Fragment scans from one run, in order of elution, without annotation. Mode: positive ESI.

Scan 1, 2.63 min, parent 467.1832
349.1846 4
407.1889 17
465.1942 100
467.1890 9

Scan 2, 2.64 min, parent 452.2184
393.2098 63
394.2147 8
452.2188 100

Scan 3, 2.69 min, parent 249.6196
119.0022 4
124.9931 5
139.0515 14
145.0170 25
158.9814 5
161.0655 52
163.0281 28
164.0303 4
174.0737 12
181.0380 15
183.0771 41
184.0797 8
189.0439 31
190.0456 5
196.0878 13
205.0922 57
207.0535 48
208.0648 6
218.0994 8
225.0633 8
227.1050 100
233.0686 24

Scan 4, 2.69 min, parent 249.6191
89.0604 11
139.0519 13
145.0168 26
148.0581 11
152.0590 8
160.0558 5
161.0646 32
163.0287 14
174.0739 18
181.0400 21
182.0694 5
183.0783 50
189.0435 26
190.0479 4
196.0879 12
205.0894 55
207.0554 56
218.0995 7
225.0640 6
227.1054 100
233.0685 39
236.0784 5

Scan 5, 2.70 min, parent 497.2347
155.0714 1
173.0811 1
190.0723 1
407.1837 1
432.0941 1
437.2338 4
461.3181 1
475.1186 1
479.2446 1
494.2291 1
495.1348 1
495.2406 20
497.2358 100

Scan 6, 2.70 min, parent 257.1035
89.0563 26
128.1057 17
129.9703 18
131.0613 24
138.0344 39
146.1821 17
147.0401 100
148.0538 25
154.0373 21
160.0479 43
161.0645 22
161.0915 18
179.0016 45
182.0636 80
193.1202 18
204.0716 53
205.0150 46
205.0897 17
208.0161 25
239.0826 17
249.0396 29
252.0896 20

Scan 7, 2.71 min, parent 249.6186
89.0589 11
117.0390 9
139.0512 15
145.0172 18
148.0574 11
161.0628 43
163.0275 33
177.0390 6
181.0402 12
182.0418 5
183.0785 36
184.0742 5
187.0224 8
189.0429 22
196.0849 12
205.0917 33
207.0534 57
218.0976 11
221.0728 7
225.0597 12
227.1053 100
233.0694 32

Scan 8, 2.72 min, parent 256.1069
100.9880 4
139.0536 6
146.0424 8
147.0383 4
155.0464 5
159.0498 9
160.1378 4
160.9910 5
161.0642 22
163.0301 5
168.0557 9
174.0747 9
181.0628 7
183.0758 19
195.0635 5
196.0879 8
205.0207 4
205.0894 20
207.0538 4
225.0835 4
227.1050 11
256.1071 100

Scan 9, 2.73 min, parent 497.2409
437.2350 12
495.2411 100
497.2432 6

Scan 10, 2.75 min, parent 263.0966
139.0543 7
145.0152 7
146.0419 11
155.0477 9
159.0521 7
161.0637 4
163.0299 4
168.0534 26
181.0611 20
183.0751 6
189.0447 4
190.0688 10
195.0530 6
203.0738 17
205.0727 4
205.0880 4
207.0537 6
212.0812 11
225.0876 15
234.0961 13
240.0941 8
263.0966 100

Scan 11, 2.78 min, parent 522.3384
89.0595 53
133.0856 54
177.1119 23
221.1375 8
265.1647 4
503.3064 100
504.3092 22
505.3102 5
520.3330 94
522.3390 5

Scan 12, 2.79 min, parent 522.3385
89.0594 52
133.0857 52
177.1120 23
221.1382 7
265.1650 5
503.3066 100
504.3101 22
505.3120 5
520.3327 94
522.3377 5

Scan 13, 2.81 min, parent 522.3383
87.0439 4
89.0594 47
133.0858 49
177.1118 22
221.1377 7
503.3065 100
504.3094 22
505.3113 5
520.3332 96
522.3385 5

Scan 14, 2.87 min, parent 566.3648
89.0595 41
133.0858 43
177.1121 18
221.1379 5
547.3325 69
548.3355 17
549.3378 4
564.3593 100
566.3661 7

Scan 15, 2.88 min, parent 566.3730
89.0594 37
133.0856 37
177.1121 15
221.1387 5
547.3323 64
548.3350 16
549.3377 4
564.3591 100
566.3647 6

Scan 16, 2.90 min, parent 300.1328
89.0587 5
159.0490 9
168.0540 12
174.0733 7
181.0608 7
183.0792 10
196.0889 8
203.0739 5
205.0880 6
207.0549 5
218.0991 5
225.0881 8
227.1049 7
233.0688 10
240.1175 5
247.0956 5
249.1166 14
251.0802 6
265.0996 4
271.1324 7
277.0938 6
300.1334 100

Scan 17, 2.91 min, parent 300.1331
89.0587 4
103.0400 8
146.0417 7
148.0578 5
152.0593 5
155.0482 6
161.0675 7
168.0536 11
174.0728 8
181.0606 5
183.0775 7
196.0900 6
205.0913 9
207.0563 6
218.0976 8
227.1029 6
233.0668 4
247.0944 4
249.1188 9
251.0797 8
277.0976 7
300.1334 100

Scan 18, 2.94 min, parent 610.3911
89.0594 29
133.0856 32
177.1123 12
591.3591 46
592.3614 12
608.3857 100
610.3903 7

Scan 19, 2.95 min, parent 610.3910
89.0594 26
133.0857 27
177.1119 11
591.3590 48
592.3630 13
608.3860 100
610.3903 7

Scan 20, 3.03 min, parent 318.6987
80.0543 22
87.0444 5
89.0597 100
102.0674 18
111.0734 4
124.0806 18
133.0858 87
134.0894 4
146.0938 12
155.0989 25
168.1079 4
177.1117 30
199.1275 7
221.1378 5

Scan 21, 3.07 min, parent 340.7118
80.0543 16
87.0425 8
89.0594 100
102.0675 23
111.0725 6
124.0806 21
133.0859 88
134.0879 6
146.0929 12
155.0993 25
164.1035 5
177.1123 42
199.1273 9
221.1361 8

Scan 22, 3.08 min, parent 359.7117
89.0593 100
90.0633 5
133.0858 77
134.0886 6
144.0776 33
155.0981 8
166.0899 55
177.1113 37
188.1026 44
207.0519 6
210.1178 21
221.1390 14
232.1295 16
233.0685 7
254.1428 10
277.0963 5
337.1702 9
340.2084 5
340.7130 15
341.2147 6
351.2009 35
351.7018 8

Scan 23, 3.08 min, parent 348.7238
80.0543 16
89.0595 100
90.0634 4
102.0680 14
124.0799 12
133.0854 83
144.0763 4
146.0932 10
147.0440 5
155.0994 32
164.1053 5
177.1112 49
199.1245 13
203.0763 4
221.1384 22
243.1538 9
265.1666 7
340.2098 18
340.7089 6
347.1848 12

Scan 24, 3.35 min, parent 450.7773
80.0543 8
87.0426 16
89.0593 88
102.0667 14
103.0403 15
124.0803 17
131.0721 7
133.0855 100
135.0923 6
146.0944 7
155.0986 34
168.1059 6
175.0979 8
177.1127 59
199.1249 20
221.1375 25
243.1518 19
309.1987 5

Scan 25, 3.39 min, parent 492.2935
80.0549 7
87.0425 7
89.0594 100
133.0854 88
144.0766 12
155.0988 9
166.0915 15
177.1124 48
188.1022 24
199.1277 15
210.1153 15
221.1393 26
232.1276 15
243.1515 23
254.1434 16
276.1595 8
472.2893 15
472.7939 12
480.8044 28
481.3080 18
483.2815 35
483.7784 13

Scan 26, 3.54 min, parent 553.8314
80.0551 10
89.0599 45
103.0365 38
131.0698 21
133.0855 100
177.1079 25
188.1025 10
221.1372 21
229.1560 21
230.1555 21
243.1584 11
258.1365 11
261.1448 10
272.1598 10
298.1694 12
309.1998 10
361.7344 12
437.2214 11
441.2643 10
546.8461 13
552.2720 13
553.8343 11

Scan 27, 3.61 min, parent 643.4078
87.0452 11
89.0602 33
133.0852 56
144.0769 6
166.0892 7
175.0941 5
177.1118 33
188.1037 6
210.1161 6
219.1240 6
221.1377 15
232.1293 11
254.1446 5
295.6931 7
317.7066 6
626.8818 8
634.8955 64
635.3965 49
635.9008 15
637.3705 20
637.8698 11
643.4080 100

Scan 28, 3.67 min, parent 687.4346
87.0427 11
89.0587 41
122.0629 4
124.0817 7
133.0850 46
142.0910 4
144.0771 5
155.0987 7
177.1112 24
221.1388 6
243.1507 5
265.1617 9
295.6919 5
309.1901 5
317.7052 6
339.7121 4
678.9233 55
679.4229 33
679.9214 15
681.4007 20
681.9014 9
687.4357 100

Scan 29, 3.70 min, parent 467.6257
80.0541 16
87.0454 11
89.0604 80
102.0672 15
124.0805 30
131.0700 7
133.0856 100
144.0791 23
146.0923 15
155.0997 29
164.1048 8
166.0904 21
177.1120 62
188.1048 14
199.1250 33
215.1271 56
221.1385 25
259.1531 12
265.1637 13
283.1694 9
435.2579 9
453.2632 8

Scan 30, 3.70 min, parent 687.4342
89.0603 62
102.0665 22
103.0418 9
113.0578 9
117.0924 11
131.0660 14
133.0857 67
155.0675 10
175.0935 14
177.1117 41
199.1259 8
221.1357 13
265.1580 12
295.6916 9
389.1945 7
659.3976 8
678.9080 20
679.4191 31
679.9340 11
681.3808 8
685.9061 8
687.4344 100

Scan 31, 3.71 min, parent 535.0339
87.0459 8
89.0597 39
131.0733 8
133.0844 36
134.0896 7
142.0684 8
155.1028 7
177.1098 22
183.9485 15
188.0718 20
293.9559 12
301.9764 9
302.9891 100
303.9933 26
304.9920 12
319.9915 9
347.9687 9
348.9754 36
349.9755 8
350.9690 8
533.2914 7
535.0378 87

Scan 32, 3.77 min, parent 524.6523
87.0420 8
89.0593 92
102.0697 12
124.0810 8
133.0853 100
134.0875 7
144.0778 14
155.0967 11
166.0892 29
177.1120 50
188.1028 18
199.1242 16
221.1391 33
232.1309 24
243.1479 8
254.1442 17
265.1633 14
276.1577 15
309.1928 12
511.6514 9
518.9818 10
519.3121 10

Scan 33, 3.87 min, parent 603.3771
89.0602 14
133.0852 12
197.1174 5
215.1276 100
216.1311 8
259.1544 11
303.1798 10
347.2048 5
567.3395 14
568.3383 4
585.3499 16
586.3521 8
603.3779 24

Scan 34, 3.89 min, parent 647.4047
89.0597 11
125.0964 4
133.0856 11
177.1130 5
197.1170 6
215.1279 100
216.1296 13
259.1541 18
303.1815 16
347.2065 6
611.3687 10
629.3753 21
630.3759 6
647.4041 37

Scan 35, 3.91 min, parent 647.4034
89.0602 9
133.0850 11
177.1077 5
197.1169 9
215.1273 100
216.1302 12
259.1548 11
260.1561 4
303.1807 16
347.2041 5
611.3605 8
629.3727 11
630.3801 5
647.4008 33

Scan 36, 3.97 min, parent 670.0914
87.0465 11
89.0604 100
91.0592 15
133.0858 99
134.0899 15
146.1013 14
155.0997 30
177.1104 34
190.1185 13
199.1281 23
215.1277 45
221.1364 28
243.1533 11
255.0385 12
259.1520 12
265.1651 30
270.8437 11
331.2050 11
349.1230 13
664.0865 26
664.4202 20
670.0890 20

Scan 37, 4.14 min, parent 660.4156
80.0536 11
87.0425 9
89.0587 32
133.0856 17
155.0988 13
168.1083 8
177.1128 12
211.1328 8
229.1436 100
230.1475 19
266.1653 8
273.1703 10
404.9199 7
597.2977 7
626.3840 9
635.4128 7
643.3804 7
643.4067 10
645.3728 8
658.3933 7
658.7255 8
660.4229 85

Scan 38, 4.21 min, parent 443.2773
89.0590 12
109.0646 17
119.0903 12
121.0636 45
133.0976 20
143.1062 100
144.1088 35
147.0797 37
150.0415 12
161.0961 26
197.0921 12
217.1680 13
227.1499 16
265.1589 20
271.2068 12
397.1658 13
407.2589 19
409.2264 12
425.2695 67
426.2691 33
429.3221 13
441.2343 13

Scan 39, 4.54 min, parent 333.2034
79.0525 8
97.9829 7
133.0703 10
135.1153 12
149.0553 10
169.0569 8
175.1111 7
180.0214 9
185.0770 9
187.9211 13
213.1351 9
218.1077 9
227.1906 8
281.2076 9
283.1425 9
287.1149 7
293.1833 9
299.0293 8
314.2257 12
315.2061 8
331.1588 14
333.2027 100

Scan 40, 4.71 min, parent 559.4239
101.0569 6
117.0905 56
143.9248 6
162.9987 6
175.1325 23
210.1152 6
233.1812 16
264.1437 6
291.2115 9
297.1006 6
305.1347 7
349.2523 8
394.2221 6
411.2376 7
434.7314 6
509.2664 6
541.3995 26
542.4020 20
545.3101 6
556.7017 6
557.2909 100
559.4224 20

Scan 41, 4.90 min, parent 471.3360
171.1382 100
172.1410 13
453.3051 15

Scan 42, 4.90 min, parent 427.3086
171.1382 100
172.1412 12
409.2794 17

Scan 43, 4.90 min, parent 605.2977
171.1161 4
196.0967 5
211.1462 3
221.0937 6
240.1229 4
242.1100 4
289.1567 7
299.1394 47
304.1891 4
315.1474 4
317.1513 27
320.1713 3
332.1828 3
334.2003 3
392.1952 6
452.2180 48
453.2265 20
529.2809 5
587.2943 11
588.2967 4
603.3522 4
605.3007 100

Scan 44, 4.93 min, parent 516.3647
89.0592 4
133.0858 4
171.1380 100
172.1414 10
497.3320 19
498.3333 4
514.3588 23

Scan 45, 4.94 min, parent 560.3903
89.0594 5
133.0856 5
171.1380 100
172.1414 10
541.3587 16
542.3599 4
558.3855 35

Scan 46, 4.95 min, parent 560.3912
89.0597 5
133.0863 5
171.1378 100
172.1422 11
541.3583 20
542.3614 5
558.3846 40

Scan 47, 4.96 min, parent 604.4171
89.0597 5
133.0855 6
171.1378 100
172.1411 11
585.3840 13
586.3848 4
602.4109 49

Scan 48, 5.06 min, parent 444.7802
90.0645 5
95.9706 5
102.0659 7
121.0627 7
133.0861 14
147.1154 5
171.1390 100
172.1391 20
173.0908 8
173.1385 5
195.0999 10
219.1012 6
239.1384 6
326.2009 7
353.1662 6
369.2294 6
371.1659 5
371.2286 6
425.2683 8
426.2721 9
427.2850 10
443.2678 7

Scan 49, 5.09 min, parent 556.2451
85.0641 12
117.0664 17
131.0833 17
143.0861 13
145.1019 21
171.1353 45
173.1334 77
177.1112 12
297.2499 12
299.2582 12
308.1528 11
321.1931 11
375.1854 19
433.2198 30
435.2088 32
493.2462 36
495.2213 42
496.2271 15
553.1879 11
553.2632 100
554.2775 41
556.2502 82

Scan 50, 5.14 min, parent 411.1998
95.0847 7
107.0890 7
119.0866 11
138.0990 4
145.0974 5
149.1335 20
194.1674 4
231.1298 6
238.0864 6
273.2211 5
291.1581 6
310.2031 5
342.9556 6
343.1230 5
349.1984 15
351.1803 19
352.1930 7
363.1418 4
371.1182 7
409.1806 10
409.2242 37
411.2014 100

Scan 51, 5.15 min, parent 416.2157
119.0849 100
120.0890 10
135.0801 20

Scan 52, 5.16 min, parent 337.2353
115.0765 7
120.0775 6
141.0645 6
143.0802 4
175.0726 5
214.8732 4
235.1274 7
239.2760 6
257.0981 5
259.1648 6
265.1575 5
276.9997 5
278.9992 6
309.1248 6
319.2389 6
320.2482 12
326.6976 7
335.1750 6
335.2212 8
335.2550 5
335.3003 7
337.2338 100

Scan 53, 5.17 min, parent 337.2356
91.0588 8
93.0717 6
119.0513 5
126.1121 5
127.1009 7
133.0900 9
139.0750 7
171.1453 10
175.1074 7
191.0412 7
197.0248 6
199.1744 7
229.1284 8
257.1805 8
277.2096 5
279.1669 10
319.2268 8
321.2400 5
335.1658 13
335.2140 5
335.2964 5
337.2364 100

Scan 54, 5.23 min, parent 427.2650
77.0055 6
97.1018 8
133.0803 7
142.0233 7
142.1695 7
159.1147 10
162.9883 6
201.0188 6
216.0635 9
229.2159 8
254.2493 27
267.1802 8
285.2433 100
286.1606 6
286.2457 29
366.2276 7
369.0450 6
408.2475 18
409.2583 8
409.3339 6
425.2052 13
427.2661 10

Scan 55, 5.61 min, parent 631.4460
89.0596 7
133.0858 5
199.1691 100
200.1728 14
613.4149 11
631.4443 14

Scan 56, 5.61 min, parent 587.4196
89.0596 5
133.0859 5
199.1693 100
200.1729 13
569.3906 14
570.3950 4
587.4183 9

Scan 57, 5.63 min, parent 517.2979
104.1065 26
124.9988 9
149.1342 4
184.0727 71
199.1643 4
201.1628 3
325.2760 6
326.2755 4
363.1654 3
517.2980 100

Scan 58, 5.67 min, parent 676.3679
133.0862 14
177.1089 5
199.1696 100
200.1758 13
265.1599 6
299.2027 5
349.1851 13
359.2263 6
367.1985 6
657.4434 14
674.4666 50

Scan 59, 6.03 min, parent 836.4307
117.0732 20
119.0870 16
133.0849 13
133.1044 14
143.0859 21
147.1188 13
169.1036 19
197.1352 23
209.1322 23
279.2094 100
280.2190 16
337.2521 21
339.2328 47
399.2527 17
459.2835 27
495.3408 15
759.3831 37
760.4013 16
779.3918 19
781.3676 38
824.9919 13
834.4388 15

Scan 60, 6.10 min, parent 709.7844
80.0561 14
89.0597 64
102.0678 20
121.0636 22
124.0818 17
133.0856 100
165.0909 18
166.0890 16
177.1112 61
243.1522 28
247.2037 38
265.1631 14
291.2310 34
363.1761 19
407.2044 19
649.3275 17
702.4602 22
702.7950 24
704.4476 18
707.7961 46
708.1338 53
709.7834 94

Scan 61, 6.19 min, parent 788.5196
89.0595 11
133.0858 14
177.1124 6
227.2007 100
228.2044 14
247.2056 5
788.5228 17

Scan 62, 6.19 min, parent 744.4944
89.0592 14
133.0853 17
177.1122 9
227.2007 100
228.2044 14
247.2048 8
291.2341 6
735.9794 5
736.4843 4
744.4938 26

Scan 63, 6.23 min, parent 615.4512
89.0596 5
133.0855 6
227.2007 100
228.2040 14
597.4210 12
615.4505 14

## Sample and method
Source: Homo sapiens
Mass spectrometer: maXis
Preparation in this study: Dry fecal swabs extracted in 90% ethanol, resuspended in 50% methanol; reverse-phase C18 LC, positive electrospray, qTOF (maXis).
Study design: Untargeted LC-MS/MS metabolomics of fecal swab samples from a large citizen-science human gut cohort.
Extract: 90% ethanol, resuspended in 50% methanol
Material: feces
Project: AmericanGut3K dataset
Tags: Fecal
